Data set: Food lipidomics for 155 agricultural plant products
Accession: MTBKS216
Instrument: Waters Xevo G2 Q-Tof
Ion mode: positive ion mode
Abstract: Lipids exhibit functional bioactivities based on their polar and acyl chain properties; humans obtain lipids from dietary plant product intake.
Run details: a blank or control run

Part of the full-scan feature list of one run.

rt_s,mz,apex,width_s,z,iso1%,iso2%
122,300.296,2.2e2,2,-,-,-
123,255.235,2.3e2,1,-,-,-
123,182.986,4.3e2,2,-,-,-
124,182.989,4.4e2,3,-,-,-
124,319.290,3.2e2,2,-,-,-
124,194.119,2.3e2,1,-,-,-
124,300.284,2.2e2,3,-,-,-
125,139.123,2.5e2,4,-,-,-
125,299.253,2.1e2,2,-,-,-
125,182.980,2.7e2,2,-,-,-
125,301.211,2.2e2,2,-,-,-
126,241.218,3.5e2,2,-,-,-
126,207.161,2.0e2,3,-,-,-
126,217.106,3.9e2,3,-,-,-
126,255.230,2.5e2,3,-,-,-
126,142.124,2.1e2,2,-,-,-
126,183.151,2.2e2,5,-,-,-
126,199.167,3.5e2,3,-,-,-
127,337.336,2.4e2,2,-,-,-
127,269.246,2.4e2,2,-,-,-
127,389.271,2.2e2,4,-,-,-
127,309.226,4.0e2,2,-,-,-
127,156.115,2.0e2,4,-,-,-
127,179.067,3.5e2,2,-,-,-
127,279.163,3.5e2,3,-,-,-
127,196.999,4.0e2,5,-,-,-
128,353.326,2.0e2,7,-,-,-
128,151.124,2.6e2,3,-,-,-
128,179.075,2.2e2,8,-,-,-
129,691.259,3.2e2,5,-,-,-
129,167.033,2.3e2,5,-,-,-
131,155.980,2.6e2,4,-,-,-
131,604.334,2.2e2,3,-,-,-
131,568.320,2.0e2,5,-,-,-
131,624.448,3.8e2,4,-,-,-
131,656.254,3.1e2,4,-,-,-
131,656.283,2.1e2,3,-,-,-
132,283.264,2.7e2,4,-,-,-
132,158.155,2.1e2,2,-,-,-
132,235.169,1.9e2,3,-,-,-
133,289.269,3.1e2,2,-,-,-
133,691.223,2.4e2,3,-,-,-
133,207.167,2.1e2,8,-,-,-
133,171.155,5.2e2,8,-,-,-
133,149.023,3.4e2,6,-,-,-
133,207.163,2.7e2,7,-,-,-
133,198.158,2.0e2,7,-,-,-
133,256.263,2.0e2,7,-,-,-
134,199.171,3.7e2,4,-,-,-
134,391.294,3.9e2,3,-,-,-
134,279.095,2.1e2,4,-,-,-
134,267.164,2.0e2,4,-,-,-
135,301.218,3.6e2,4,-,-,-
135,172.156,2.5e2,5,-,-,-
136,199.179,2.9e2,7,-,-,-
136,139.123,2.1e2,6,-,-,-
137,185.121,5.1e2,4,-,-,-
137,149.026,3.2e2,5,-,-,-
138,185.118,4.8e2,6,-,-,-
139,352.319,2.8e2,4,-,-,-
139,171.133,2.6e2,3,-,-,-
139,149.930,5.1e2,7,-,-,-
139,182.986,3.4e2,4,-,-,-
141,199.164,5.7e2,1,-,-,-
141,300.292,5.1e2,8,-,-,-
141,169.125,3.0e2,3,-,-,-
141,285.223,2.6e2,4,-,-,-
141,338.333,3.9e2,2,-,-,-
141,155.974,4.1e2,6,-,-,-
141,279.165,2.6e2,1,-,-,-
142,171.141,6.3e2,2,-,-,-
142,187.130,3.8e2,2,-,-,-
142,234.057,2.4e2,2,-,-,-
142,580.403,4.8e2,2,-,-,-
143,581.397,4.9e2,4,-,-,-
143,197.005,3.0e2,3,-,-,-
143,198.164,2.3e2,2,-,-,-
143,251.184,2.3e2,2,-,-,-
144,169.136,4.3e2,6,-,-,-
145,301.218,3.5e2,2,-,-,-
145,219.177,3.0e2,3,-,-,-
145,270.280,2.9e2,1,-,-,-
145,155.974,4.0e2,4,-,-,-
145,149.027,2.9e2,3,-,-,-
145,183.153,2.5e2,2,-,-,-
145,301.227,2.1e2,2,-,-,-
145,234.062,1.9e2,1,-,-,-
145,256.269,4.2e2,1,-,-,-
145,190.952,2.3e2,1,-,-,-
146,568.385,5.7e2,3,-,-,-
146,185.119,3.9e2,1,-,-,-
146,207.164,2.6e2,1,-,-,-
146,303.270,6.3e2,2,-,-,-
147,196.999,3.3e2,5,-,-,-
147,142.128,2.2e2,1,-,-,-
147,391.289,2.7e2,2,-,-,-
147,391.281,4.2e2,4,-,-,-
147,336.324,3.9e2,2,-,-,-
147,156.112,2.6e2,3,-,-,-
148,580.401,4.0e2,1,-,-,-
148,336.331,4.0e2,1,-,-,-
149,167.038,2.3e2,2,-,-,-
149,372.100,2.1e2,5,-,-,-
150,169.135,5.5e2,2,-,-,-
150,182.987,4.6e2,1,-,-,-
150,354.333,3.4e2,5,-,-,-
150,251.187,2.9e2,2,-,-,-
150,301.230,2.3e2,2,-,-,-
150,149.023,3.1e2,12,-,-,-
151,199.172,3.5e2,2,-,-,-
151,237.105,3.2e2,4,-,-,-
151,225.153,2.2e2,1,-,-,-
151,301.217,2.2e2,2,-,-,-
152,130.051,2.0e2,2,-,-,-
152,197.000,3.1e2,2,-,-,-
152,155.121,2.7e2,3,-,-,-
152,172.958,3.3e2,2,-,-,-
153,567.370,4.3e2,3,-,-,-
153,183.145,3.2e2,2,-,-,-
153,371.098,4.0e2,8,-,-,-
153,234.052,3.0e2,1,-,-,-
153,555.161,2.2e2,2,-,-,-
153,391.289,4.8e2,3,-,-,-
153,199.176,2.1e2,2,-,-,-
154,149.028,4.4e2,2,-,-,-
154,258.118,2.0e2,2,-,-,-
154,197.003,5.6e2,2,-,-,-
155,182.986,3.6e2,6,-,-,-
155,155.973,3.4e2,1,-,-,-
155,169.139,2.5e2,4,-,-,-
155,282.279,5.1e2,5,-,-,-
155,284.296,2.1e2,2,-,-,-
155,567.382,6.2e2,2,-,-,-
155,169.131,6.3e2,2,-,-,-
156,251.189,3.7e2,2,-,-,-
156,301.226,2.6e2,4,-,-,-
156,594.407,4.2e2,4,-,-,-
157,567.374,4.1e2,2,-,-,-
157,155.975,2.2e2,5,-,-,-
157,142.123,2.4e2,2,-,-,-
158,129.101,4.2e2,6,-,-,-
158,199.174,3.0e2,4,-,-,-
158,149.027,3.3e2,2,-,-,-
158,172.956,2.5e2,3,-,-,-
159,169.135,4.4e2,2,-,-,-
159,284.302,2.5e2,2,-,-,-
159,199.170,3.2e2,5,-,-,-
159,567.392,5.4e2,4,-,-,-
159,196.996,3.9e2,2,-,-,-
160,327.006,2.8e2,1,-,-,-
160,241.206,4.3e2,2,-,-,-
160,183.154,3.7e2,1,-,-,-
160,149.026,3.0e2,4,-,-,-
160,198.165,2.4e2,3,-,-,-
160,256.227,2.2e2,2,-,-,-
160,207.161,3.4e2,2,-,-,-
160,171.155,3.2e2,2,-,-,-
160,128.111,2.5e2,2,-,-,-
161,329.319,2.1e2,2,-,-,-
161,371.098,6.1e2,2,-,-,-
161,213.185,3.3e2,2,-,-,-
161,271.278,5.9e2,6,-,-,-
161,139.122,3.5e2,3,-,-,-
161,207.151,3.0e2,3,-,-,-
162,270.247,6.2e2,1,-,-,-
162,181.163,2.0e2,2,-,-,-
162,244.194,5.9e2,3,-,-,-
162,227.213,3.7e2,1,-,-,-
162,209.179,3.4e2,3,-,-,-
162,279.165,2.7e2,2,-,-,-
162,519.439,2.3e2,3,-,-,-
162,244.190,5.9e2,2,-,-,-
162,198.187,4.6e2,2,-,-,-
162,771.656,3.8e2,2,-,-,-
162,169.135,3.4e2,2,-,-,-
162,219.175,2.7e2,4,-,-,-
162,208.174,2.4e2,3,-,-,-
163,210.187,4.0e2,2,-,-,-
163,167.036,2.5e2,3,-,-,-
163,191.146,6.2e2,3,-,-,-
163,250.182,4.5e2,2,-,-,-
163,183.153,2.6e2,3,-,-,-
163,432.384,2.6e2,3,-,-,-
164,235.175,2.2e2,2,-,-,-
164,163.150,3.1e2,3,-,-,-
164,149.134,2.3e2,4,-,-,-
164,251.180,2.1e2,2,-,-,-
164,207.161,3.0e2,2,-,-,-
164,197.007,2.0e2,2,-,-,-
165,169.138,3.5e2,5,-,-,-
165,170.124,4.4e2,3,-,-,-
165,384.354,2.6e2,2,-,-,-
165,139.046,2.0e2,2,-,-,-
165,338.343,3.9e2,6,-,-,-
165,173.082,2.9e2,2,-,-,-
165,183.147,2.6e2,2,-,-,-
165,198.161,2.2e2,4,-,-,-
166,199.169,4.6e2,3,-,-,-
166,128.111,3.8e2,1,-,-,-
166,185.157,2.1e2,5,-,-,-
166,391.278,5.1e2,1,-,-,-
166,285.224,2.4e2,2,-,-,-
166,155.976,2.3e2,3,-,-,-
166,183.153,5.9e2,2,-,-,-
166,251.188,2.5e2,3,-,-,-
167,566.369,6.3e2,3,1,54,-
167,156.112,2.7e2,2,-,-,-
167,215.028,2.4e2,3,-,-,-
168,151.124,3.1e2,2,-,-,-
168,167.037,2.4e2,2,-,-,-
168,392.297,3.4e2,2,-,-,-
168,182.990,2.3e2,2,-,-,-
168,391.271,3.9e2,3,-,-,-
168,183.148,3.4e2,2,-,-,-
168,256.231,3.1e2,2,-,-,-
169,207.157,2.8e2,5,-,-,-
169,234.055,2.3e2,5,-,-,-
170,158.157,3.0e2,2,-,-,-
170,567.384,2.9e2,3,-,-,-
170,155.975,3.1e2,1,-,-,-
170,163.131,2.0e2,1,-,-,-
170,408.309,5.6e2,1,-,-,-
170,251.182,3.1e2,2,-,-,-
171,474.390,3.6e2,2,-,-,-
171,153.123,3.0e2,1,-,-,-
171,210.189,2.6e2,2,-,-,-
171,147.117,2.4e2,3,-,-,-
171,772.636,2.9e2,1,-,-,-
171,128.108,6.0e2,1,-,-,-
171,163.149,5.3e2,3,-,-,-
171,169.137,4.4e2,1,-,-,-
171,446.396,4.8e2,2,-,-,-
171,270.244,3.9e2,3,-,-,-
171,227.209,3.2e2,2,-,-,-
172,191.146,4.0e2,3,-,-,-
172,301.215,3.3e2,2,-,-,-
172,242.222,2.4e2,3,-,-,-
172,165.127,2.1e2,2,-,-,-
172,214.182,4.9e2,2,-,-,-
172,245.192,4.8e2,1,-,-,-
172,149.136,3.9e2,2,-,-,-
172,430.363,3.6e2,1,-,-,-
172,473.408,2.5e2,2,-,-,-
172,197.004,5.0e2,2,-,-,-
173,139.042,5.9e2,3,-,-,-
173,338.346,3.0e2,2,-,-,-
173,285.216,2.5e2,2,-,-,-
173,285.228,2.1e2,2,-,-,-
173,199.169,4.1e2,5,-,-,-
174,309.234,2.6e2,2,-,-,-
175,196.999,3.2e2,2,-,-,-
175,371.095,3.5e2,2,-,-,-
175,213.184,3.3e2,2,-,-,-
175,310.310,6.1e2,1,-,-,-
175,213.189,2.3e2,3,-,-,-
176,149.019,3.4e2,3,-,-,-
176,328.326,3.1e2,4,-,-,-
176,128.108,2.0e2,5,-,-,-
176,226.182,2.0e2,2,-,-,-
176,172.958,1.9e2,3,-,-,-
176,206.158,2.6e2,1,-,-,-
176,156.144,2.2e2,2,-,-,-
176,271.277,2.1e2,2,-,-,-
177,155.975,3.3e2,1,-,-,-
177,151.096,5.3e2,2,-,-,-
177,219.177,2.6e2,2,-,-,-
177,279.160,5.6e2,2,-,-,-
177,628.202,2.3e2,2,-,-,-
178,310.311,4.5e2,2,-,-,-
178,199.178,2.2e2,2,-,-,-
178,207.152,2.1e2,3,-,-,-
178,129.104,3.3e2,2,-,-,-
178,381.298,2.0e2,2,-,-,-
178,228.198,2.3e2,2,-,-,-
179,413.258,2.0e2,3,-,-,-
179,150.029,3.5e2,2,-,-,-
180,183.148,2.3e2,2,-,-,-
180,111.093,3.1e2,3,-,-,-
180,209.084,2.9e2,1,-,-,-
180,328.323,2.1e2,1,-,-,-
180,139.124,2.6e2,2,-,-,-
181,199.171,3.6e2,11,-,-,-
181,279.092,2.2e2,5,-,-,-
182,153.127,4.5e2,2,-,-,-
183,182.989,2.9e2,5,-,-,-
183,183.152,2.7e2,3,-,-,-
183,147.929,5.4e2,2,-,-,-
183,128.108,2.1e2,3,-,-,-
184,210.090,2.8e2,3,-,-,-
184,430.235,1.9e2,4,-,-,-
185,452.371,2.1e2,3,-,-,-
185,150.028,5.9e2,7,-,-,-
186,566.381,6.5e2,6,-,-,-
186,445.131,4.0e2,4,-,-,-
186,479.361,3.0e2,3,-,-,-
186,525.388,2.0e2,5,-,-,-
187,437.338,5.4e2,6,-,-,-
187,394.302,3.7e2,4,-,-,-
187,397.290,2.8e2,4,-,-,-
187,139.124,2.6e2,2,-,-,-
187,151.120,2.3e2,3,-,-,-
187,804.555,2.1e2,6,-,-,-
187,798.595,4.3e2,4,-,-,-
188,190.964,3.8e2,3,-,-,-
188,219.183,2.7e2,5,-,-,-
188,435.320,2.5e2,3,-,-,-
189,196.996,4.2e2,2,-,-,-
189,113.133,2.9e2,4,-,-,-
189,183.144,2.5e2,5,-,-,-
190,241.185,2.1e2,3,-,-,-
191,172.957,2.3e2,5,-,-,-
191,372.309,6.0e2,4,-,-,-
192,259.192,4.3e2,6,-,-,-
192,199.166,3.4e2,2,-,-,-
192,129.104,2.2e2,4,-,-,-
192,169.133,5.6e2,2,-,-,-
192,210.083,2.5e2,1,-,-,-
193,338.336,3.4e2,2,-,-,-
193,261.142,3.1e2,6,-,-,-
193,147.065,3.0e2,2,-,-,-
193,191.076,2.1e2,3,-,-,-
193,111.092,2.6e2,1,-,-,-
193,182.987,2.5e2,2,-,-,-
193,280.160,3.2e2,5,-,-,-
194,393.286,4.5e2,4,-,-,-
194,338.343,4.3e2,5,-,-,-
194,301.213,3.9e2,6,-,-,-
194,196.994,2.6e2,1,-,-,-
194,451.363,4.0e2,2,-,-,-
194,207.156,4.0e2,2,-,-,-
194,281.170,3.9e2,3,-,-,-
194,150.029,2.0e2,3,-,-,-
194,139.119,4.5e2,3,-,-,-
195,155.978,2.4e2,1,-,-,-
195,209.086,5.7e2,3,-,-,-
195,129.101,5.4e2,1,-,-,-
195,265.145,2.5e2,2,-,-,-
196,436.346,4.6e2,5,-,-,-
196,199.167,3.7e2,2,-,-,-
196,168.031,3.2e2,2,-,-,-
196,183.155,1.9e2,2,-,-,-
196,198.162,4.4e2,2,-,-,-
196,191.069,3.9e2,2,-,-,-
197,251.179,2.4e2,2,-,-,-
197,128.107,2.3e2,11,-,-,-
197,478.356,2.3e2,2,-,-,-
198,450.348,5.7e2,3,-,-,-
198,566.378,4.2e2,7,-,-,-
198,155.114,2.4e2,4,-,-,-
198,279.089,2.1e2,3,-,-,-
199,207.162,2.8e2,2,-,-,-
200,209.080,6.1e2,8,-,-,-
200,183.150,3.7e2,5,-,-,-
200,369.387,5.4e2,4,-,-,-
200,436.337,3.5e2,6,-,-,-
200,139.050,3.4e2,2,-,-,-
200,397.413,2.9e2,3,-,-,-
201,383.400,4.2e2,3,-,-,-
201,322.323,2.2e2,3,-,-,-
202,301.218,3.8e2,5,-,-,-
203,450.356,6.5e2,2,-,-,-
203,228.195,3.8e2,5,-,-,-
203,171.151,4.6e2,5,-,-,-
203,139.124,2.0e2,4,-,-,-
204,280.157,6.2e2,2,-,-,-
204,420.326,5.1e2,3,-,-,-
204,141.086,3.5e2,2,-,-,-
204,129.100,2.8e2,3,-,-,-
204,217.104,2.2e2,2,-,-,-
204,207.159,4.5e2,2,-,-,-
204,420.314,3.8e2,2,-,-,-
204,371.316,5.6e2,2,-,-,-
205,251.182,6.1e2,3,-,-,-
205,151.120,3.4e2,1,-,-,-
205,169.131,6.7e2,3,-,-,-
205,421.318,2.2e2,3,-,-,-
205,199.168,3.5e2,5,-,-,-
205,566.391,3.2e2,3,-,-,-
205,436.344,2.9e2,2,-,-,-
206,464.366,3.7e2,4,-,-,-
206,155.119,2.8e2,2,-,-,-
206,156.138,2.2e2,1,-,-,-
206,125.107,2.0e2,3,-,-,-
206,566.380,4.4e2,4,-,-,-
206,155.111,3.5e2,1,-,-,-
206,139.120,3.0e2,5,-,-,-
206,450.361,4.6e2,6,-,-,-
206,399.333,3.5e2,3,-,-,-
206,196.998,2.4e2,3,-,-,-
207,421.329,3.9e2,2,-,-,-
207,413.275,3.8e2,3,-,-,-
207,436.352,3.3e2,2,-,-,-
208,301.213,4.7e2,3,-,-,-
208,195.126,2.3e2,1,-,-,-
208,217.111,3.4e2,1,-,-,-
209,414.432,4.2e2,1,-,-,-
209,152.080,2.2e2,1,-,-,-
209,413.269,3.4e2,1,-,-,-
209,185.155,2.2e2,3,-,-,-
209,215.016,2.1e2,3,-,-,-
